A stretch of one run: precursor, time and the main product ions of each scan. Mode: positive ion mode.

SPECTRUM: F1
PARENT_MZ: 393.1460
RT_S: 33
# mz	height
120.081	0.039
157.019	0.294
164.144	0.045
175.028	0.381
176.041	0.053
193.038	0.278
227.201	0.078
230.074	0.041
233.109	0.047
257.071	0.282
273.076	0.047
274.078	0.050
275.081	1.000
276.082	0.207
293.090	0.257
327.156	0.051
375.138	0.040
376.173	0.050

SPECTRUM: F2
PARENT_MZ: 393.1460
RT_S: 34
# mz	height
83.913	0.029
136.074	0.034
140.998	0.027
157.017	0.247
172.995	0.028
175.028	0.396
193.039	0.293
211.050	0.037
248.097	0.031
257.068	0.125
259.082	0.046
261.094	0.031
273.069	0.049
274.083	0.043
275.080	1.000
276.098	0.040
293.092	0.201
391.190	0.037

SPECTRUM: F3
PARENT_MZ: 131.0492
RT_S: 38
# mz	height
86.095	0.306
103.053	1.000
105.044	0.072
113.962	0.058

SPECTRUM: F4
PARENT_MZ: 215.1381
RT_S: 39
# mz	height
85.063	0.032
116.071	1.000
117.075	0.106
131.930	0.046
149.987	0.030
160.974	0.035
162.985	0.047
168.107	0.032
169.133	0.028
170.157	0.055
173.090	0.030
181.003	0.038
191.997	0.024
193.008	0.049
197.032	0.054
197.084	0.030
209.986	0.031
215.140	0.685

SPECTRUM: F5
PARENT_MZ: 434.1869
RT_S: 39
# mz	height
155.047	0.053
161.824	0.071
166.090	0.087
169.097	0.115
178.088	0.081
201.066	0.060
210.049	0.060
230.115	0.060
252.088	0.058
272.147	0.060
275.155	0.060
280.132	0.052
283.044	0.053
323.151	0.061
388.231	0.055
416.178	0.077
432.248	0.074
434.188	1.000

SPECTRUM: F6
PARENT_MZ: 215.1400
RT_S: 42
# mz	height
85.040	0.025
86.096	0.058
116.070	1.000
117.075	0.065
118.073	0.023
124.083	0.023
125.070	0.036
128.111	0.041
131.126	0.036
136.955	0.039
147.109	0.034
151.938	0.022
156.067	0.022
157.077	0.032
158.025	0.027
181.029	0.029
198.080	0.025
215.139	0.704

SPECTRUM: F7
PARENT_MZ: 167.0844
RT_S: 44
# mz	height
103.054	0.030
120.080	1.000
121.084	0.113
131.049	0.027
149.059	0.026

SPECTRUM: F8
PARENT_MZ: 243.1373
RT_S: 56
# mz	height
86.097	0.227
97.030	0.200
110.099	0.273
112.057	0.373
132.103	0.473
175.935	0.209
184.061	0.200
193.021	0.200
196.056	0.264
197.127	0.791
204.013	0.291
211.961	0.209
214.106	0.291
227.108	0.346
230.245	0.291
232.062	0.346
233.109	0.382
243.134	1.000

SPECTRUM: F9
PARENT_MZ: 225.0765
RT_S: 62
# mz	height
91.050	0.714
97.103	0.571
107.993	0.772
112.031	0.943
113.959	0.800
124.077	0.543
149.075	0.829
159.968	0.857
163.936	0.829
165.052	0.772
178.091	0.886
178.130	0.686
182.058	0.629
184.974	1.000
194.086	0.857
207.076	0.743
213.947	0.772
221.030	0.772

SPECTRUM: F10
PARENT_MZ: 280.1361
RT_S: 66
# mz	height
110.075	0.106
116.069	0.420
120.085	0.118
136.076	1.000
137.085	0.090
165.059	0.123
178.999	0.070
179.179	0.083
202.115	0.093
208.081	0.085
215.977	0.083
231.931	0.065
232.030	0.083
233.119	0.090
235.143	0.101
261.052	0.073
275.904	0.080
280.136	0.231

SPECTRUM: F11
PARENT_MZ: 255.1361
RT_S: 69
# mz	height
82.066	0.104
96.086	0.092
122.021	0.118
132.079	0.109
132.100	0.089
140.034	0.409
146.995	0.098
148.076	0.144
148.112	0.510
175.124	1.000
176.125	0.127
193.050	0.107
195.033	0.107
196.000	0.098
213.914	0.135
219.099	0.101
237.128	0.320
239.148	0.104

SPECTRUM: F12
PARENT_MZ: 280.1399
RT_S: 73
# mz	height
106.048	0.045
116.071	0.798
117.076	0.081
120.079	0.046
123.076	0.045
134.987	0.046
136.076	1.000
137.074	0.107
142.052	0.111
149.025	0.051
170.102	0.074
190.105	0.040
192.101	0.040
203.139	0.041
209.129	0.041
233.073	0.051
245.888	0.043
262.115	0.058

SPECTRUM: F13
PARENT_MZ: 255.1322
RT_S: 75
# mz	height
82.050	0.077
94.058	0.087
126.056	0.054
134.095	0.070
139.093	0.089
146.093	0.056
148.113	0.302
159.968	0.073
175.124	1.000
176.102	0.141
177.111	0.084
205.031	0.084
207.007	0.059
219.115	0.077
221.962	0.056
236.062	0.082
237.127	0.384
238.137	0.089

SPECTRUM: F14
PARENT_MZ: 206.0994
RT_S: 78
# mz	height
118.065	0.090
119.072	0.052
132.080	0.100
133.086	0.031
134.061	0.030
144.080	0.134
146.012	0.033
146.061	0.312
147.066	0.064
157.033	0.040
160.074	0.032
163.941	0.040
168.091	0.042
170.066	0.076
184.955	0.040
188.071	1.000
189.076	0.211
196.006	0.038

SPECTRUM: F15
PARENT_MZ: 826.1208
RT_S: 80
# mz	height
129.051	0.054
188.070	0.214
204.010	0.054
205.097	0.575
209.109	0.048
248.942	0.063
286.936	0.054
386.014	0.087
437.991	0.069
455.999	0.060
540.010	0.119
542.011	0.054
622.027	1.000
623.017	0.101
637.246	0.052
642.255	0.052
658.092	0.069
681.526	0.054

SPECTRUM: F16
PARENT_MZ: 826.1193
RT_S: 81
# mz	height
142.069	0.030
146.059	0.047
188.070	0.110
203.123	0.036
205.095	0.203
206.098	0.097
212.922	0.051
269.982	0.035
297.084	0.034
540.001	0.041
558.008	0.040
575.078	0.033
601.014	0.033
622.027	1.000
623.028	0.137
624.034	0.051
644.011	0.031
644.049	0.060

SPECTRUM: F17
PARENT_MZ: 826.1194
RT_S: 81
# mz	height
171.063	0.031
184.962	0.030
188.072	0.197
205.098	0.365
206.101	0.044
230.931	0.033
385.076	0.032
393.980	0.049
460.087	0.031
477.993	0.031
540.004	0.090
622.028	1.000
623.024	0.170
624.042	0.045
627.062	0.047
644.003	0.097
651.055	0.037
663.606	0.036

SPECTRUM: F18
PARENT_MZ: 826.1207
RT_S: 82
# mz	height
116.073	0.033
146.062	0.048
188.071	0.293
189.072	0.032
205.095	0.372
206.105	0.075
289.946	0.033
329.959	0.039
395.983	0.032
411.973	0.033
455.986	0.038
540.011	0.077
558.034	0.034
621.959	0.049
622.026	1.000
623.028	0.149
624.033	0.070
644.011	0.092

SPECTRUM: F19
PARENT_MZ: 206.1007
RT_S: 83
# mz	height
115.054	0.032
117.057	0.027
118.064	0.137
132.081	0.055
142.066	0.034
143.074	0.050
144.081	0.079
146.060	0.403
147.062	0.042
159.093	0.081
170.061	0.054
188.071	1.000
189.075	0.100

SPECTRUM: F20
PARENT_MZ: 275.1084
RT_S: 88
# mz	height
84.083	0.061
129.102	0.086
157.099	0.080
163.103	0.068
197.048	0.068
203.096	0.080
209.043	0.098
223.009	0.080
231.157	0.080
238.090	0.083
252.914	0.098
257.143	0.086
257.964	0.068
259.109	0.107
262.011	0.064
272.194	0.068
273.001	0.089
275.111	1.000

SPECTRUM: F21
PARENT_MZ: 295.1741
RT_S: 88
# mz	height
84.046	0.063
101.022	0.079
111.071	0.086
113.069	0.066
120.083	0.079
132.077	0.072
148.117	0.097
162.085	0.066
166.085	0.106
181.103	0.077
205.108	0.063
215.117	0.088
275.154	0.081
276.157	0.104
277.163	0.066
279.068	0.068
279.172	0.063
295.176	1.000

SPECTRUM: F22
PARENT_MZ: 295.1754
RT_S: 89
# mz	height
86.095	0.079
88.074	0.079
107.047	0.081
120.081	0.069
137.098	0.069
148.087	0.074
191.969	0.069
206.116	0.089
209.013	0.126
217.115	0.074
238.040	0.071
265.028	0.096
265.137	0.111
275.149	0.145
278.170	0.108
285.132	0.089
293.151	0.094
295.175	1.000

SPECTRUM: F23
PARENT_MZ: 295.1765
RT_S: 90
# mz	height
112.087	0.072
113.067	0.060
181.107	0.063
206.113	0.047
209.096	0.051
218.116	0.092
222.034	0.078
230.078	0.078
235.122	0.063
249.075	0.087
250.931	0.074
264.124	0.049
275.091	0.063
275.150	0.264
276.097	0.047
276.121	0.065
276.158	0.094
295.174	1.000

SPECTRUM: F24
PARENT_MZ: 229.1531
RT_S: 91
# mz	height
86.097	0.298
116.070	1.000
117.074	0.065
128.949	0.086
132.105	0.040
136.081	0.055
163.938	0.077
165.942	0.044
181.950	0.040
182.089	0.046
186.954	0.099
187.104	0.042
198.031	0.049
200.094	0.039
204.963	0.067
211.101	0.056
212.117	0.042
229.156	0.664

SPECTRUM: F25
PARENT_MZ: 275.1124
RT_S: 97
# mz	height
118.086	0.076
129.103	0.122
132.100	0.043
144.097	0.045
157.096	0.081
189.085	0.059
191.027	0.040
196.110	0.055
206.066	0.057
208.007	0.102
210.925	0.052
215.047	0.041
228.963	0.053
235.003	0.050
246.079	0.041
251.994	0.107
256.144	0.041
275.110	1.000

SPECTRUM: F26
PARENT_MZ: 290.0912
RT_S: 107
# mz	height
84.046	0.880
86.095	0.640
100.969	0.901
130.083	0.540
135.095	0.560
143.110	0.540
152.060	0.500
158.995	0.540
165.053	0.640
169.041	0.560
171.110	0.440
177.030	0.560
193.053	0.500
194.086	0.480
205.025	0.880
211.032	0.920
226.132	0.480
288.192	1.000

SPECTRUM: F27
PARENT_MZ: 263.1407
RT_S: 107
# mz	height
236.752	0.020
260.889	0.023
261.132	1.000

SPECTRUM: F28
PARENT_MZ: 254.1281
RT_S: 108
# mz	height
87.042	0.145
89.059	0.541
103.038	0.305
103.075	0.052
107.068	0.038
120.075	0.053
121.087	0.133
131.072	0.075
133.086	0.445
134.092	0.055
151.099	0.042
164.070	0.082
177.112	0.084
191.085	0.075
195.119	0.087
207.122	0.180
209.095	0.111
239.149	1.000

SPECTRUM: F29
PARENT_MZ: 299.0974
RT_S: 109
# mz	height
109.021	0.028
122.097	0.039
129.055	0.031
136.062	1.000
141.069	0.027
166.062	0.052
182.095	0.027
183.048	0.029
190.045	0.032
195.114	0.033
202.104	0.030
244.094	0.028
253.122	0.033
257.252	0.029
258.250	0.031
288.322	0.031
290.193	0.028
297.092	0.103

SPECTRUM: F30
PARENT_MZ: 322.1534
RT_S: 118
# mz	height
112.116	0.042
114.102	0.036
120.079	0.060
139.053	0.042
152.079	0.037
177.052	0.040
249.110	0.038
259.104	0.037
261.074	0.041
262.131	0.050
269.081	0.046
290.880	0.037
297.138	0.041
302.991	0.037
303.142	1.000
304.149	0.182
305.158	0.038
313.189	0.040

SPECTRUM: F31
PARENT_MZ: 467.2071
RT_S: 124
# mz	height
164.081	0.056
205.029	0.051
219.055	0.057
221.084	0.066
223.034	0.049
242.097	0.048
264.012	0.062
286.178	0.086
299.147	0.052
301.120	0.059
383.124	0.051
387.069	0.052
406.671	0.057
422.171	0.051
447.208	0.066
451.920	0.052
464.220	0.057
467.208	1.000

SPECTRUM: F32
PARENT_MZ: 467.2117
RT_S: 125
# mz	height
138.050	0.053
147.158	0.053
157.062	0.051
167.002	0.061
204.073	0.044
213.051	0.044
251.101	0.047
305.160	0.193
324.207	0.056
339.814	0.048
361.141	0.043
370.170	0.066
421.224	0.043
438.180	0.057
465.139	0.177
465.190	0.059
465.565	0.057
467.208	1.000

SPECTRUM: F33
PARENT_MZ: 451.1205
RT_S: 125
# mz	height
120.085	0.119
136.082	0.064
144.089	0.087
165.073	0.062
186.078	0.130
193.087	0.066
243.020	0.085
271.072	0.062
304.170	0.062
322.180	0.117
331.170	0.094
345.138	0.070
358.075	0.066
373.197	0.066
409.658	0.079
431.185	0.104
449.196	0.087
451.121	1.000

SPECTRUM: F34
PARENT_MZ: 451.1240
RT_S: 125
# mz	height
84.078	0.093
110.071	0.090
125.023	0.220
138.125	0.102
141.102	0.090
167.094	0.096
171.112	0.139
199.109	0.139
203.123	0.093
209.057	0.087
213.077	0.093
223.105	0.123
238.042	0.105
251.075	0.090
310.100	0.096
323.054	0.093
331.175	0.151
451.123	1.000

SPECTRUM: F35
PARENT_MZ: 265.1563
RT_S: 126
# mz	height
84.046	0.097
86.100	0.290
89.054	0.093
110.061	0.093
120.081	1.000
121.084	0.090
122.086	0.128
151.033	0.114
172.064	0.103
177.960	0.093
196.964	0.107
197.067	0.100
207.062	0.114
220.093	0.124
221.122	0.100
226.163	0.090
256.121	0.093
265.159	0.503

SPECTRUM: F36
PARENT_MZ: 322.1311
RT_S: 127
# mz	height
110.071	0.083
120.067	0.060
136.073	0.041
150.140	0.043
166.087	0.089
191.049	0.041
197.081	0.076
201.088	0.042
207.043	0.052
208.059	0.043
218.083	0.047
223.071	0.041
261.130	0.065
272.173	0.042
277.111	0.055
303.147	0.165
319.135	0.094
320.140	1.000

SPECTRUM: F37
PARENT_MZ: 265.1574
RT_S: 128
# mz	height
86.994	0.033
87.079	0.124
88.038	0.040
93.068	0.037
102.974	0.050
105.088	0.043
118.085	0.036
120.081	1.000
121.087	0.043
141.027	0.051
199.110	0.043
203.082	0.079
211.068	0.056
218.116	0.048
219.141	0.040
220.111	0.050
246.085	0.047
265.154	0.254

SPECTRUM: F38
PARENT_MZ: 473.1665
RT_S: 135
# mz	height
86.099	0.067
105.060	0.064
170.084	0.075
181.061	0.085
197.087	0.082
205.055	0.089
229.157	0.245
230.165	0.062
244.108	0.075
261.717	0.070
278.086	0.067
344.149	0.064
385.244	0.062
393.213	1.000
394.215	0.139
395.212	0.080
420.191	0.085
456.167	0.062

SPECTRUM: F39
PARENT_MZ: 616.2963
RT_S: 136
# mz	height
204.975	0.460
229.920	0.492
244.924	0.603
245.937	0.730
246.924	0.476
247.932	0.793
248.917	0.857
269.938	0.920
274.941	0.651
287.946	1.000
289.944	0.952
291.938	0.730
311.947	0.524
331.954	0.976
351.961	0.611
393.972	0.825
540.005	0.532
558.020	0.516

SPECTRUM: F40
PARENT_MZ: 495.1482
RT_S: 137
# mz	height
120.084	0.052
204.141	0.037
253.116	0.035
256.089	0.037
263.022	0.036
293.152	0.035
316.125	0.052
318.130	0.032
327.139	0.037
330.120	0.032
375.160	0.037
375.192	0.123
376.204	0.039
479.037	0.032
493.126	0.043
493.165	0.054
493.203	0.060
495.146	1.000

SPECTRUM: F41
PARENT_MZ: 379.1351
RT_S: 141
# mz	height
104.039	0.033
120.058	0.029
181.098	0.033
195.059	0.032
201.125	0.053
208.052	0.026
218.089	0.035
221.073	0.032
233.066	0.040
249.041	0.036
265.090	0.031
288.084	0.031
319.136	0.246
320.135	0.040
323.065	0.027
328.662	0.033
377.142	1.000
379.135	0.831

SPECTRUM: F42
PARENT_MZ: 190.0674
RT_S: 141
# mz	height
91.024	0.084
116.966	0.062
126.044	0.113
129.089	0.068
132.957	0.035
135.048	0.127
137.010	0.047
139.051	0.199
145.026	0.062
147.046	0.099
148.845	0.049
155.973	0.039
160.989	0.033
161.065	0.207
163.022	0.051
164.074	0.064
168.054	0.127
190.067	1.000

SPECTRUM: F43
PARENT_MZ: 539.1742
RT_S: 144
# mz	height
121.097	0.037
211.048	0.039
215.218	0.035
234.082	0.040
245.120	0.036
254.109	0.040
266.038	0.051
272.107	0.045
286.061	0.037
346.207	0.041
419.225	0.139
420.216	0.060
429.165	0.039
537.170	0.045
537.192	0.053
537.221	0.062
537.256	0.048
539.173	1.000

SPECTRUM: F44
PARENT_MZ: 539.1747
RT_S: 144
# mz	height
164.109	0.029
202.922	0.033
232.023	0.021
253.155	0.024
263.137	0.022
265.113	0.040
293.129	0.024
308.155	0.021
309.140	0.023
341.066	0.030
361.138	0.026
377.146	0.045
386.172	0.022
419.224	0.094
437.177	0.024
459.216	0.036
537.216	0.053
539.174	1.000

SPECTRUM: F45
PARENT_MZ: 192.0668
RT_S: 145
# mz	height
105.959	0.047
107.050	0.033
113.057	0.045
128.047	0.085
133.099	0.045
135.041	0.048
146.060	1.000
146.164	0.048
147.046	0.028
148.068	0.042
158.076	0.093
167.974	0.040
174.054	0.526
175.061	0.040
175.078	0.040
181.081	0.135
192.064	0.268

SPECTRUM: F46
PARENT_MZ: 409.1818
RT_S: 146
# mz	height
241.083	0.021
251.083	0.021
319.130	0.029
363.164	0.038
407.137	0.028
407.191	1.000
407.246	0.033
409.183	0.658

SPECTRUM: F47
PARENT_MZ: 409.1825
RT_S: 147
# mz	height
98.056	0.009
118.089	0.008
120.081	0.010
140.034	0.008
156.065	0.008
167.027	0.007
178.049	0.010
217.096	0.008
222.139	0.009
237.133	0.009
275.110	0.011
291.067	0.008
349.132	0.008
350.134	0.008
358.950	0.008
365.154	0.008
407.190	0.309
409.183	1.000

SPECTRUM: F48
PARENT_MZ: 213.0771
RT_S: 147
# mz	height
89.057	0.050
115.009	0.059
138.035	0.132
139.048	0.051
147.037	0.437
148.089	0.050
149.035	0.053
160.042	0.089
161.064	0.095
176.985	0.068
181.069	0.056
182.057	0.117
191.025	0.056
200.055	0.051
202.990	0.058
204.073	0.054
205.019	0.196
213.076	1.000

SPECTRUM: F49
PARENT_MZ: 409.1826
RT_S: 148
# mz	height
349.183	0.118
407.189	1.000
409.185	0.737

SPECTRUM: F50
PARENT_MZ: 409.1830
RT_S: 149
# mz	height
349.183	0.102
407.189	1.000
409.185	0.155

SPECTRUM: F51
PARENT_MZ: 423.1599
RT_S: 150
# mz	height
130.048	0.033
144.069	0.041
170.026	0.034
179.092	0.039
207.059	0.112
219.031	0.038
236.739	0.038
264.136	0.045
265.128	0.035
321.121	0.060
340.037	0.033
346.118	0.042
357.135	0.052
363.164	0.204
404.163	0.039
405.221	0.035
421.169	0.685
423.162	1.000

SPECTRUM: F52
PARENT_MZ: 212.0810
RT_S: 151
# mz	height
86.094	0.149
121.027	0.077
123.078	0.092
125.070	0.080
133.081	0.086
135.052	0.077
136.075	0.080
139.049	0.086
155.050	0.083
161.067	0.106
165.089	0.095
167.107	0.089
182.092	0.112
183.080	0.143
190.073	0.089
190.108	0.097
191.064	0.077
212.079	1.000

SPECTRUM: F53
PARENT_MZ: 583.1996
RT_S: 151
# mz	height
151.033	0.023
174.134	0.027
204.089	0.024
288.117	0.030
290.001	0.028
346.122	0.026
436.400	0.028
447.231	0.028
463.252	0.114
464.259	0.032
465.178	0.027
483.282	0.041
488.182	0.025
560.292	0.027
563.244	0.033
580.177	0.057
580.271	0.033
583.201	1.000

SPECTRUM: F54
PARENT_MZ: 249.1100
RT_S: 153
# mz	height
86.095	0.042
93.071	0.076
113.095	0.070
116.032	0.052
118.089	0.183
121.025	0.073
121.080	0.081
124.080	0.057
127.075	0.099
164.038	0.065
195.030	0.073
202.083	0.081
205.055	0.073
213.146	0.070
215.077	0.063
229.133	0.078
249.111	1.000

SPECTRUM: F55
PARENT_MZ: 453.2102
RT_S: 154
# mz	height
207.051	0.012
275.118	0.012
349.196	0.012
362.132	0.014
401.490	0.016
407.193	0.018
451.130	0.017
451.215	0.564
453.212	1.000

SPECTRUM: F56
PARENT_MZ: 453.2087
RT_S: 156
# mz	height
393.209	0.105
451.216	1.000
453.210	0.438

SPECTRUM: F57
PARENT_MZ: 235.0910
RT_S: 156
# mz	height
138.032	0.184
139.033	0.110
146.040	0.072
147.035	0.176
160.045	0.114
160.987	0.091
161.069	0.072
176.983	0.134
178.996	0.060
182.059	0.245
183.061	0.058
183.081	0.094
204.073	0.222
205.011	0.201
205.089	0.159
207.053	0.069
213.077	0.086
235.092	1.000

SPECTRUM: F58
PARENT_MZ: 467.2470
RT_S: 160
# mz	height
163.118	0.040
183.990	0.046
200.038	0.040
226.240	0.051
253.117	0.041
283.981	0.041
289.165	0.046
294.135	0.041
301.168	0.041
305.151	0.045
322.143	0.047
369.204	0.041
375.195	0.044
403.235	0.050
404.204	0.046
407.187	0.066
465.195	0.205
467.249	1.000

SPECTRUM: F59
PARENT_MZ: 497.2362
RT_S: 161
# mz	height
138.059	0.007
139.904	0.009
224.088	0.006
229.084	0.006
249.116	0.006
251.079	0.009
262.178	0.006
264.190	0.006
319.136	0.008
347.161	0.007
369.873	0.007
370.326	0.006
421.721	0.006
438.132	0.007
495.037	0.007
495.098	0.010
495.240	0.274
497.236	1.000

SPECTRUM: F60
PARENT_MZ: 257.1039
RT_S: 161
# mz	height
117.027	0.051
129.973	0.052
138.035	0.171
139.035	0.053
147.039	0.600
160.045	0.336
160.998	0.047
179.001	0.107
182.060	0.171
183.060	0.067
202.995	0.098
203.081	0.075
204.071	0.158
205.017	0.206
205.070	0.046
235.090	0.118
249.039	0.077
257.104	1.000

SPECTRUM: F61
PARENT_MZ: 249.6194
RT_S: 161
# mz	height
89.060	0.091
139.052	0.054
142.998	0.036
145.015	0.087
161.066	0.188
162.067	0.033
163.027	0.242
174.070	0.097
181.042	0.064
183.079	0.135
189.042	0.183
196.090	0.076
205.090	0.324
207.054	0.325
208.059	0.062
218.101	0.035
227.104	1.000
233.068	0.282

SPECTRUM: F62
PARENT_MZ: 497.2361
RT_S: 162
# mz	height
249.121	0.009
319.141	0.014
321.127	0.008
407.192	0.012
437.238	0.009
495.243	0.412
497.235	1.000

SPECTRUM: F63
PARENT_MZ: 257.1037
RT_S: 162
# mz	height
89.061	0.039
120.034	0.034
138.034	0.051
140.025	0.038
146.040	0.035
147.038	0.273
160.047	0.185
160.988	0.047
178.999	0.189
182.061	0.129
204.071	0.172
205.015	0.083
223.021	0.050
226.082	0.057
235.085	0.070
249.045	0.195
255.089	0.035
257.103	1.000

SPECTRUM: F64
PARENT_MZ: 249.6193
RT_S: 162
# mz	height
89.058	0.080
139.053	0.082
145.015	0.138
152.059	0.072
161.065	0.564
163.027	0.444
174.071	0.118
181.039	0.218
183.080	0.301
189.044	0.247
196.087	0.117
205.092	0.436
207.054	0.430
218.102	0.092
225.065	0.108
227.106	1.000
233.070	0.393
234.070	0.075

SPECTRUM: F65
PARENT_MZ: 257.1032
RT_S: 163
# mz	height
89.061	0.060
139.033	0.080
147.038	0.348
155.048	0.187
160.048	0.144
161.065	0.142
179.005	0.068
181.062	0.087
182.057	0.159
183.076	0.264
204.076	0.163
205.015	0.166
205.090	0.138
207.053	0.082
227.099	0.134
234.098	0.094
235.088	0.140
257.105	1.000

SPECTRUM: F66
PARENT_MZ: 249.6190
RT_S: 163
# mz	height
127.007	0.045
139.053	0.049
145.020	0.187
148.058	0.085
161.064	0.549
163.030	0.236
174.073	0.077
174.155	0.062
183.077	0.190
189.046	0.124
196.083	0.134
205.091	0.414
207.052	0.253
208.059	0.057
218.099	0.095
227.105	1.000
228.105	0.090
233.070	0.342

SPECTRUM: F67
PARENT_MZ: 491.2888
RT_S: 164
# mz	height
87.043	0.115
89.059	0.270
103.039	0.464
131.070	0.044
133.085	0.349
147.066	0.110
175.097	0.057
177.113	0.252
191.092	0.070
235.115	0.050
265.167	0.035
427.256	0.044
429.236	0.040
437.236	0.316
473.260	1.000
474.263	0.217
475.263	0.047
491.288	0.193

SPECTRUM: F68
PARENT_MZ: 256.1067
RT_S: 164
# mz	height
81.064	0.096
146.041	0.087
147.038	0.167
152.058	0.109
155.045	0.089
159.048	0.169
161.070	0.076
162.113	0.073
177.038	0.114
183.077	0.134
196.083	0.076
204.071	0.109
205.006	0.102
205.085	0.096
226.095	0.096
236.095	0.076
241.114	0.076
256.106	1.000

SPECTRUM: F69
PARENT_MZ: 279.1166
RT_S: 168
# mz	height
86.092	0.134
89.060	0.103
116.965	0.105
120.078	0.197
125.024	0.083
147.038	0.377
160.046	0.267
178.999	0.108
182.058	0.178
202.995	0.069
204.072	0.250
205.015	0.233
205.078	0.062
221.008	0.072
226.090	0.074
235.082	0.095
275.063	0.067
279.118	1.000

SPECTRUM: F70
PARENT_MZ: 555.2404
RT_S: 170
# mz	height
86.096	0.033
117.999	0.036
143.118	0.035
145.172	0.033
166.079	0.033
229.160	0.048
243.029	0.038
263.140	0.042
453.191	0.034
463.213	0.038
493.128	0.036
495.228	0.087
496.241	0.052
511.820	0.035
553.133	0.035
553.248	1.000
553.299	0.056
555.244	0.819

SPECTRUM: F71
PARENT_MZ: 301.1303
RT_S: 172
# mz	height
89.059	0.207
138.033	0.089
147.038	0.471
160.046	0.361
160.991	0.128
179.001	0.146
182.057	0.211
204.070	0.258
205.018	0.331
207.015	0.073
222.020	0.080
235.088	0.080
249.040	0.119
257.102	0.078
279.121	0.069
292.060	0.095
293.069	0.095
301.130	1.000

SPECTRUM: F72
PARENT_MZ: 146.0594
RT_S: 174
# mz	height
117.061	0.043
118.066	0.835
124.016	0.038
130.070	0.043
130.092	0.052
146.060	1.000

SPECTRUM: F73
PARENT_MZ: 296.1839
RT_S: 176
# mz	height
80.055	0.217
87.043	0.060
89.059	1.000
90.063	0.037
102.067	0.223
107.069	0.063
111.075	0.063
124.080	0.265
133.086	0.965
134.089	0.082
142.094	0.059
146.095	0.098
155.098	0.144
164.106	0.064
168.107	0.065
177.114	0.333
199.126	0.039
221.137	0.040

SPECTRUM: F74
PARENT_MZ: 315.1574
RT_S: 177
# mz	height
89.059	0.019
145.017	0.017
161.065	0.018
163.028	0.045
174.073	0.019
181.040	0.018
183.080	0.021
189.043	0.034
196.086	0.035
205.095	0.018
207.055	0.062
218.100	0.036
233.072	0.047
251.080	0.051
271.134	0.041
277.096	0.072
293.144	0.105
315.157	1.000

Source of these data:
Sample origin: Homo sapiens
Acquired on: maXis impact HD
Study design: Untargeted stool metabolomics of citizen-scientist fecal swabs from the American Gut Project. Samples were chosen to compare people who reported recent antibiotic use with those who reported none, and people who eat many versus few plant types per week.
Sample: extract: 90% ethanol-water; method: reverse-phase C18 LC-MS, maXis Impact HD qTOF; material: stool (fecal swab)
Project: American Gut Phase 1 - Metabolomics
Keywords: human, stool, fecal, metabolome
